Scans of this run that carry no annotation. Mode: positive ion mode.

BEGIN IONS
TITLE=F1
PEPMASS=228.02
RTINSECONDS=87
96.0286 5
142.0560 100
213.7748 5
222.8037 3
END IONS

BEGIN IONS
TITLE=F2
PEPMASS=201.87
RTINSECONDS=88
74.1046 15
114.0186 11
141.0365 11
141.9778 51
143.0370 56
154.1297 11
155.9806 55
159.1768 22
160.8792 35
170.1046 8
174.1566 45
178.2122 55
178.9193 100
184.0057 53
187.1718 30
187.9267 34
189.8345 96
193.0820 19
195.1181 23
196.1455 20
196.8127 31
198.0547 33
END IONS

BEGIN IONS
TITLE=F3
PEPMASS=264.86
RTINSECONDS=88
84.9483 14
127.0372 13
144.8725 30
145.9355 6
162.9628 10
175.1207 8
182.9286 100
189.9175 8
192.2099 41
203.1436 9
203.8036 21
219.0993 11
233.1841 10
234.0757 8
244.8640 15
245.9718 23
246.8844 31
252.9822 7
256.1317 54
257.0152 13
258.1570 21
259.3157 95
END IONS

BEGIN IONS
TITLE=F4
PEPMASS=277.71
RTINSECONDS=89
148.0163 7
160.0499 23
182.0418 12
187.0660 11
217.0726 8
218.1033 17
218.8744 8
219.8083 31
232.2034 7
235.9456 48
236.9373 11
242.2561 15
245.2298 17
253.1626 10
253.7681 100
254.8472 59
257.9578 37
258.9142 49
259.9128 19
267.7031 14
274.7094 23
276.0547 7
END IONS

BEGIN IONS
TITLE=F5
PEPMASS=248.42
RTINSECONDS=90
189.0786 3
223.9686 15
224.8189 100
242.1443 37
243.3051 24
END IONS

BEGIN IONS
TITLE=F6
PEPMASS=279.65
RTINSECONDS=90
186.0225 30
188.9880 29
217.9849 23
220.7444 100
233.8611 43
238.8081 25
243.1864 26
247.0906 29
251.0033 69
256.8441 80
257.8803 36
258.7758 34
261.0567 49
262.2212 60
265.7229 45
267.8403 42
269.7383 26
271.9038 42
272.8141 41
274.3165 82
274.9197 31
276.0069 22
END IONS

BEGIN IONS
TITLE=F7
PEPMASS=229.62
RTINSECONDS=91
87.8660 5
116.0131 20
142.0345 74
143.0417 100
185.0380 7
187.7918 18
196.9113 10
200.9935 24
201.9165 9
202.8504 7
205.7949 58
207.1601 7
210.0982 6
210.9852 21
211.9641 8
213.8295 10
214.8057 41
215.8536 7
219.7435 62
223.2681 14
223.9285 14
224.7890 32
END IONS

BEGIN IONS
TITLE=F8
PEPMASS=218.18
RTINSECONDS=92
71.9350 23
85.0154 10
85.9401 100
87.0106 16
87.9743 97
112.9326 50
116.1575 3
130.0684 9
130.9447 3
159.0554 9
171.9832 5
174.9723 4
176.1688 5
176.9489 4
189.7753 19
200.0272 13
201.1013 54
205.9429 10
212.1990 3
212.8435 9
213.8027 5
END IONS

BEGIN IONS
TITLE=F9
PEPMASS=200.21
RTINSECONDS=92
59.9927 9
74.0256 24
114.0946 8
121.0809 8
141.8778 10
144.0526 13
145.8459 7
159.0928 6
171.1350 10
172.0091 55
173.0873 12
174.0325 9
174.8121 5
181.9520 20
182.9001 11
186.1583 6
188.0418 12
189.0698 44
189.8139 100
194.0351 7
194.8684 24
197.8275 10
END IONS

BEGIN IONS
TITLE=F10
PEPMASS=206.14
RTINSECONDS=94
59.9827 14
68.9633 12
73.0539 4
74.9805 3
94.0388 6
96.8544 3
109.9070 2
115.0276 3
129.0440 10
130.0623 3
132.0162 31
146.9990 100
164.7973 8
174.1112 7
178.0137 7
180.8616 13
188.0038 6
195.9543 10
202.9677 4
203.8872 5
END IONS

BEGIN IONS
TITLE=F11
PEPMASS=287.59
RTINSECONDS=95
128.1475 13
161.9558 10
211.9083 10
226.2427 12
235.0362 12
237.1142 11
241.0093 20
243.1413 42
244.9669 12
251.1716 14
255.1962 20
259.0529 37
262.7059 11
263.7459 100
264.7168 45
269.0733 56
270.0546 27
272.2601 13
273.1799 12
274.3344 12
277.9310 11
281.3123 29
END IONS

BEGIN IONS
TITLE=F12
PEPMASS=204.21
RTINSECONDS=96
72.0358 35
74.0730 100
84.9697 22
109.9923 15
112.9443 79
115.9853 9
127.8687 71
144.1382 23
145.0477 4
158.1516 22
162.8569 17
176.1569 8
185.8234 19
192.2179 4
197.1279 4
199.7882 5
200.8077 7
END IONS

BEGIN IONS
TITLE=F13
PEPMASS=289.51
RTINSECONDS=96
186.0263 12
199.1716 2
211.9354 4
212.9102 2
221.0082 4
230.0583 78
231.1632 11
243.0473 3
260.8110 3
264.8509 4
265.7649 44
271.0035 9
272.1950 3
274.1035 100
275.1042 16
282.2660 3
END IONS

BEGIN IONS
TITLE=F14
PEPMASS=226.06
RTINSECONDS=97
145.8948 8
166.0110 12
173.9333 11
175.8696 10
180.0483 10
184.0817 6
184.8039 8
193.7870 100
197.2468 15
198.0182 17
201.9737 16
207.9535 35
210.2384 10
213.8807 10
215.7708 11
219.0558 6
219.9987 10
222.8685 13
224.1485 10
END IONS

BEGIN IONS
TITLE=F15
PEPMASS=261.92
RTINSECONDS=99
112.1388 3
133.1275 2
145.9045 2
160.1440 3
168.1714 3
202.0182 5
203.0855 2
215.1647 14
216.1644 19
219.2656 3
220.1312 2
220.8855 5
229.8281 18
233.9937 6
238.2417 20
238.9030 100
243.9853 43
245.0653 6
247.7634 12
250.0125 7
254.8573 5
255.8140 32
END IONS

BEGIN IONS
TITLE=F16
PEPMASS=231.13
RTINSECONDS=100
104.1187 37
126.0237 54
128.1148 18
130.0798 100
161.9907 46
189.0820 40
192.9409 73
201.2083 93
207.8832 68
213.0975 97
217.0873 27
220.0139 91
END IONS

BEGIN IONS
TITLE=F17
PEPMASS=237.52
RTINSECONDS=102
100.9070 7
136.1741 8
173.1027 18
177.0177 8
178.1930 7
183.1953 27
190.8551 15
192.2015 26
200.0685 24
207.0213 11
208.8977 8
213.8594 7
220.0514 34
222.1923 9
232.2021 100
232.8743 30
END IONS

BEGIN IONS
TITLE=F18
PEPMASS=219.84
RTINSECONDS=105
86.0443 43
102.9652 11
113.9336 6
125.9407 29
128.9809 5
143.8275 18
159.9978 4
164.0846 10
173.9637 100
184.1908 20
190.8470 43
195.9690 11
201.0853 12
202.1044 24
207.8882 11
213.1011 9
END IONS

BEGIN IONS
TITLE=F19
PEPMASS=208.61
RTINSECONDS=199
95.0896 26
109.1085 15
110.0026 16
123.0579 17
128.0710 21
131.0608 23
135.0653 29
138.9595 96
146.9420 22
148.1358 69
149.0608 18
150.1186 16
153.0878 22
163.0118 25
167.1014 54
181.0481 29
184.8997 31
190.2153 100
191.0514 25
194.2336 27
200.0015 16
202.8036 56
END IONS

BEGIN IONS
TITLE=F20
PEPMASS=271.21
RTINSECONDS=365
100.0762 14
107.1471 4
119.0799 6
127.0957 8
137.0972 9
146.8962 6
147.9604 7
158.1546 11
163.0328 6
175.1946 15
198.9415 7
201.1673 20
228.1196 9
238.9754 74
247.8540 14
253.1475 100
END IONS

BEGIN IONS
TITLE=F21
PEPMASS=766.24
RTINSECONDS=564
489.1177 6
550.1882 3
558.1976 2
570.0839 2
572.1602 3
602.0494 8
623.1960 12
636.0419 5
641.1930 51
667.2907 7
684.4668 35
685.1866 100
687.2096 3
702.1892 75
705.1141 25
731.1429 4
748.3231 26
749.2075 45
END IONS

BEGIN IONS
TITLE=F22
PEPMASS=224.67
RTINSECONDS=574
70.9810 20
80.9578 18
93.0381 13
95.0939 15
104.9967 26
109.1141 17
124.9486 72
125.9103 25
137.9132 19
140.1638 31
141.1467 18
143.0692 22
147.0350 21
148.1631 13
151.0753 14
164.9987 25
168.0108 49
169.0394 24
180.0756 28
183.1128 24
206.0293 100
207.0585 80
END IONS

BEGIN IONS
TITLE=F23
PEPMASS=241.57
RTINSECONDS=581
94.9682 5
109.1042 8
115.9527 8
127.0976 3
133.0185 5
138.1569 6
144.0781 10
151.0762 5
156.9171 11
160.1145 8
167.0861 6
172.0612 12
180.8141 9
194.1326 4
196.0967 27
202.9644 14
205.1302 7
210.9000 6
214.1212 4
223.1420 100
223.9257 4
224.9968 5
END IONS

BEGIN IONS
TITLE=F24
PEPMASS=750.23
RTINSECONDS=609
550.2169 7
554.1467 2
576.2476 5
620.1385 18
637.0480 3
671.1781 13
685.1340 2
689.1669 40
715.1874 5
732.3409 39
733.2023 100
END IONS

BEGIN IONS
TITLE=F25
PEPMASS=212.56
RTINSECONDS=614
82.0512 15
86.1140 31
95.0136 30
96.0135 49
96.8890 24
122.9891 20
127.9271 51
131.0132 24
142.0809 17
151.9635 58
153.1038 48
154.9039 41
156.0395 46
156.8978 17
165.9717 52
177.1791 62
179.0229 37
180.0013 22
184.0786 36
185.9764 21
194.2039 83
195.0703 100
END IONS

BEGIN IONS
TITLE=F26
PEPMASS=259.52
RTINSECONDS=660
113.9989 7
128.0013 8
132.0942 32
146.0401 29
186.1035 100
213.1054 9
241.0838 4
242.1539 4
END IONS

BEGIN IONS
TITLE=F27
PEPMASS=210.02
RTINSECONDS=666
83.0350 6
104.9588 6
108.8633 12
110.0576 9
111.0492 4
118.1047 4
123.1248 9
123.9549 6
127.1410 26
128.1390 48
133.1530 12
140.0085 24
148.0920 10
152.0975 13
153.8459 44
165.0721 11
174.0704 12
178.0557 14
181.9611 21
192.0395 100
193.0909 4
203.8468 14
END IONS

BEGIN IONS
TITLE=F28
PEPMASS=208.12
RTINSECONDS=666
82.0458 11
97.0191 10
102.9432 12
112.8714 8
122.8935 16
124.1515 7
126.0458 8
133.1651 8
134.1016 8
134.9431 23
138.1153 21
140.1592 22
143.8783 11
148.0547 79
152.0258 26
163.1199 18
166.0212 9
176.2138 38
180.0526 78
180.8753 10
184.8456 26
190.0904 100
END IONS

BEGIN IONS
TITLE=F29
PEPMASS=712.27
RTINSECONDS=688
287.2473 9
351.0756 32
364.4246 8
396.4868 20
457.2271 20
459.3743 12
468.2457 38
514.4318 15
537.2457 6
547.0533 26
557.2850 37
626.2710 4
633.7191 28
648.5890 7
651.3341 16
653.5531 66
654.4734 100
655.3660 80
667.4163 8
680.5634 59
694.2422 42
703.3917 7
END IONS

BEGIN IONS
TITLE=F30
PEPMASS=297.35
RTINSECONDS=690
93.0969 2
134.9487 31
150.9480 13
166.0362 100
168.9859 74
199.9858 45
END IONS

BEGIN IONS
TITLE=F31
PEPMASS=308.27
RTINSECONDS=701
104.8964 4
120.0566 11
146.0163 6
167.0122 4
174.0441 2
194.9418 4
198.2032 2
209.1057 3
212.0770 7
216.0788 29
217.1977 3
226.1005 8
236.2652 3
244.1714 3
254.1340 40
255.2155 8
262.0993 23
263.1425 2
272.1543 100
273.2242 13
290.1425 19
291.2934 2
END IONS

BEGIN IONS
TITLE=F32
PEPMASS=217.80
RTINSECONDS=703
80.8923 18
93.0655 10
104.9764 57
107.1246 10
111.9232 31
119.0661 27
121.1451 24
123.0357 14
130.0755 28
132.9820 70
134.1144 12
135.1285 12
146.9770 58
148.0193 21
156.8512 16
160.1259 14
161.1654 74
172.0520 10
175.0632 100
176.1173 49
184.9500 21
201.0709 21
END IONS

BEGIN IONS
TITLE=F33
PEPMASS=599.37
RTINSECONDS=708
188.0847 14
373.2137 35
401.2575 5
437.3020 2
501.3301 4
529.4221 5
567.3651 100
569.5180 2
END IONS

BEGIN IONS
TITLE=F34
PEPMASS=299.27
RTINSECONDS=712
109.0287 2
134.9948 42
136.0338 9
137.1170 6
143.0412 3
151.0655 2
152.0371 3
152.9987 17
166.0468 100
167.0429 18
168.0004 12
168.9063 3
169.9697 15
171.0442 75
201.1739 7
202.0681 26
281.0322 2
END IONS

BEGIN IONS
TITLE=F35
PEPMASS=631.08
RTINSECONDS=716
369.3467 9
387.2986 6
405.1920 7
500.7699 4
515.2241 12
519.0914 24
532.6320 4
533.2479 17
577.1305 9
594.5737 5
595.2133 38
612.5455 14
613.2515 100
END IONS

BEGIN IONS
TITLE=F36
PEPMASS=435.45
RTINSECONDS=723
225.1126 10
308.1514 2
317.0791 17
318.1489 3
353.1448 100
354.3729 14
355.1495 31
356.2118 4
388.9962 18
399.0220 5
418.1790 6
END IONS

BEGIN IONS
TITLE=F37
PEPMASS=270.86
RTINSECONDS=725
88.0329 17
115.8687 16
134.0658 27
159.1103 22
160.2000 7
161.0610 9
165.1985 25
174.8844 7
187.1280 7
211.0332 16
212.7764 11
214.9716 9
225.1432 46
228.8937 24
234.8935 49
238.0606 18
242.2623 23
243.0624 8
252.1161 32
253.0932 100
255.2753 10
261.1712 16
END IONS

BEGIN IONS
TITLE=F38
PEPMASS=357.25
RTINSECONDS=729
228.2327 3
230.1340 23
242.1248 17
277.0720 3
311.1552 100
339.1455 2
340.2607 2
END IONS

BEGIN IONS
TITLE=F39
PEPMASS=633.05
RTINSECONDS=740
307.1277 4
371.2368 3
389.3440 9
407.2629 10
501.0221 2
515.1593 28
519.2474 14
533.2235 40
579.4220 4
596.6353 6
597.2446 50
614.6446 13
615.2908 100
END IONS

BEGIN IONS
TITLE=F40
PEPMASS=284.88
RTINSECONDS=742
84.9973 3
90.9881 10
93.0144 19
96.9916 9
100.1301 3
107.0047 7
117.1093 5
134.9074 44
135.9359 4
141.1608 8
150.9645 100
152.1131 6
153.0608 10
156.0775 23
169.0886 25
200.1433 5
206.0182 13
249.1266 3
252.1462 7
255.9623 3
266.1231 39
267.2543 10
END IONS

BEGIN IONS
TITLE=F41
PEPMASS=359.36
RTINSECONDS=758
232.1971 20
244.1723 12
286.2936 2
291.1536 10
313.1651 100
341.1942 17
END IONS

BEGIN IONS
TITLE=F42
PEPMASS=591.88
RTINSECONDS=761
323.1817 10
363.7383 10
419.0810 16
428.1970 16
478.9841 14
485.1118 13
510.3105 17
527.0658 100
528.1201 24
529.4291 12
530.7114 12
536.0511 15
545.2375 14
553.1882 24
554.1373 23
554.9697 32
556.1313 20
559.2523 14
560.4187 11
573.5013 14
574.2834 22
583.3856 27
END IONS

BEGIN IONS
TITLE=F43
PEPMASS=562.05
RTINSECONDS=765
343.3900 19
374.0051 18
378.3871 18
400.3379 23
401.2131 29
427.4180 53
429.1476 22
444.4712 45
472.4522 26
491.3412 38
494.4130 37
503.2979 62
518.0233 27
525.6796 53
530.5123 49
535.4679 32
536.1504 44
543.2129 27
544.3483 100
545.2346 42
552.4600 33
559.2661 24
END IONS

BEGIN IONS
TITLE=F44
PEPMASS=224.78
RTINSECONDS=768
95.0241 45
96.9411 55
107.0435 40
109.1106 100
114.0529 35
119.0794 28
120.1297 23
123.1191 35
124.9324 97
141.1398 43
142.9577 36
146.0618 26
150.0547 29
155.0353 22
164.9069 52
168.2110 39
169.0884 86
188.9952 75
189.8724 30
197.1547 27
206.2380 43
207.0549 65
END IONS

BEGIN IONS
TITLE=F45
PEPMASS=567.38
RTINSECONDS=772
259.2079 2
293.3366 2
307.1996 4
331.1853 8
399.3044 3
401.2776 2
405.2548 29
406.2770 6
429.2032 4
439.2405 3
451.2725 4
455.2299 75
456.2839 15
469.2536 100
470.3763 18
485.2600 21
486.2535 5
549.2964 7
END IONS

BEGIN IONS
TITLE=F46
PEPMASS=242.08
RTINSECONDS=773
79.0108 20
88.0112 17
107.1084 3
110.0561 8
121.0425 8
129.9476 17
135.0340 16
143.9571 8
147.9131 14
154.0946 12
156.9166 100
158.1336 5
162.8867 5
172.1111 15
181.8908 5
206.1548 11
213.0670 19
223.9710 24
227.2491 73
234.0872 16
END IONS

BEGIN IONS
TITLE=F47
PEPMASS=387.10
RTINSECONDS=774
156.1434 4
187.9908 27
189.0872 4
204.9729 18
205.9486 3
227.0383 4
261.0660 8
273.2853 3
361.4381 100
362.4010 11
370.2877 14
371.0347 6
377.1691 61
377.8665 31
END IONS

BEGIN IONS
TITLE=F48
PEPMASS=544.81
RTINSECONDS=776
319.9525 26
360.8068 25
373.3778 42
417.2891 34
427.1422 58
429.3984 27
430.6886 52
431.3225 40
446.0360 21
459.1343 100
460.0310 47
460.6808 32
480.2846 48
501.1234 36
507.9735 16
513.0842 29
515.8873 17
526.2983 54
527.0543 40
530.3124 18
534.0353 27
542.8099 21
END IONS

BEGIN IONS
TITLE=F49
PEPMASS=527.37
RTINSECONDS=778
174.9714 18
211.2433 10
227.2790 19
237.0360 12
249.0917 19
255.0219 26
267.2722 35
273.2419 68
290.9762 11
297.2502 11
299.1377 16
309.2110 13
347.1014 50
365.1389 100
374.8377 12
393.2092 22
411.1816 36
433.1153 13
443.1599 23
491.2271 34
509.0608 63
510.0773 20
END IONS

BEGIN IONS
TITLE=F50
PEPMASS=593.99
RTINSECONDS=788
293.2922 66
310.8293 19
353.3597 17
367.1058 18
373.3431 37
431.6832 30
455.2373 26
474.5731 23
503.3906 22
509.7753 37
513.1138 41
524.2695 27
535.1021 39
539.0863 34
546.6462 22
553.8967 43
557.2981 36
571.0429 28
575.2142 100
576.3801 84
577.5081 17
584.2842 31
END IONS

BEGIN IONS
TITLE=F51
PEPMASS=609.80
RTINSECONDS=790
269.0057 14
284.9698 35
355.0843 100
376.2035 13
438.3580 11
445.4935 11
461.4598 15
463.2193 10
524.1149 15
525.0596 17
527.4895 54
539.4088 17
547.3090 11
549.5357 27
552.1101 18
571.2694 34
573.2078 61
574.3257 14
577.2990 11
581.3510 9
591.4028 34
600.9644 25
END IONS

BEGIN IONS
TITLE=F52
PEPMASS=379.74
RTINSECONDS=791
124.0971 9
155.9823 9
170.1403 6
188.0136 53
189.0684 6
204.9873 48
206.0897 5
213.0394 9
227.0080 7
264.1014 17
266.2879 12
273.1554 8
277.2557 5
297.1979 31
342.4019 5
347.1511 41
347.8009 17
361.0727 64
362.2206 12
363.3933 100
364.2547 6
370.3058 9
END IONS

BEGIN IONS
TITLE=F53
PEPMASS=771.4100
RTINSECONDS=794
374.1032 15
527.3210 3
545.1412 90
644.3439 2
713.4471 12
739.3705 100
753.3777 7
END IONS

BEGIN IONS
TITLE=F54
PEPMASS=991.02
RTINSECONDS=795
494.2800 11
506.2609 31
522.1307 16
531.9388 22
581.4154 37
585.3630 18
625.3042 36
647.6036 14
666.4281 12
672.4341 12
682.5315 41
702.1881 11
730.0861 11
753.5909 14
765.4368 46
818.7372 12
822.5861 11
860.2764 22
906.2958 22
955.5217 12
973.3790 100
974.1521 14
END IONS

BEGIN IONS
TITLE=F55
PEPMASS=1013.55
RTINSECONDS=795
559.3016 9
660.3358 21
719.3647 21
737.3645 21
738.4269 8
743.3629 15
808.4366 6
852.3344 30
853.3324 14
878.3748 11
896.3342 80
897.4572 42
914.4600 15
915.3544 6
925.4324 27
926.5273 20
951.3910 18
952.4626 11
969.3911 100
970.5126 55
995.4587 96
996.5043 34
END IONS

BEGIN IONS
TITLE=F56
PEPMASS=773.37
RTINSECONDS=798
374.0032 13
375.0864 13
376.0682 2
528.3387 2
545.1464 38
546.1415 93
547.2928 15
645.3609 4
740.4052 100
741.4016 25
754.4592 5
END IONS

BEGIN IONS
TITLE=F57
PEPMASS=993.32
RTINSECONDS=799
484.0105 7
500.7818 6
507.2129 8
581.5039 42
582.4109 17
600.5803 7
625.4289 9
626.5282 6
664.4781 8
682.4126 12
683.3171 56
702.7339 12
712.4012 7
748.1918 7
766.2360 26
767.3906 9
826.3936 10
902.2893 12
908.6923 10
948.5225 9
974.3801 100
975.4470 41
END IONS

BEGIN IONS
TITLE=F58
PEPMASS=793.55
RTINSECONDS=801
533.4301 14
534.6049 7
535.4589 15
536.3982 8
567.3755 15
568.3914 4
671.4629 7
672.4292 3
676.4274 58
677.5256 19
687.4434 8
688.3848 3
692.4738 5
693.6504 4
694.4408 6
708.5223 6
720.5409 3
734.6576 12
735.4630 100
736.4413 43
761.4894 12
762.4484 5
END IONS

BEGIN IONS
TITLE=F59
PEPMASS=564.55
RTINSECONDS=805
258.9883 9
331.2581 15
349.4165 11
465.1604 28
479.1624 13
481.1870 8
484.7170 13
496.1967 10
497.0412 8
500.9242 8
505.3704 39
513.9771 13
514.6638 23
517.3922 8
519.0643 9
528.9519 10
532.2765 9
542.3247 23
546.1020 47
547.3073 35
554.9539 100
555.7599 50
END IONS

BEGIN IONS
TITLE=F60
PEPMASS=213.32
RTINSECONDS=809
69.9219 7
72.0470 6
81.0829 7
84.8819 7
89.8891 4
95.0857 9
97.0153 9
98.9120 8
102.1189 4
117.0146 4
133.1287 7
135.1346 5
153.0852 4
156.8220 14
157.8860 5
168.8127 7
171.0449 36
177.1997 38
180.9011 8
185.1385 28
186.0267 5
195.1050 100
END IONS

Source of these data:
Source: Hyalidium penicilliforme
MS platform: LTQ Advantage Max spectrometer
Sample: method: LTQ Advantage Max
Study: Cyanobacteria, Hyalidium penicilliforme
Repository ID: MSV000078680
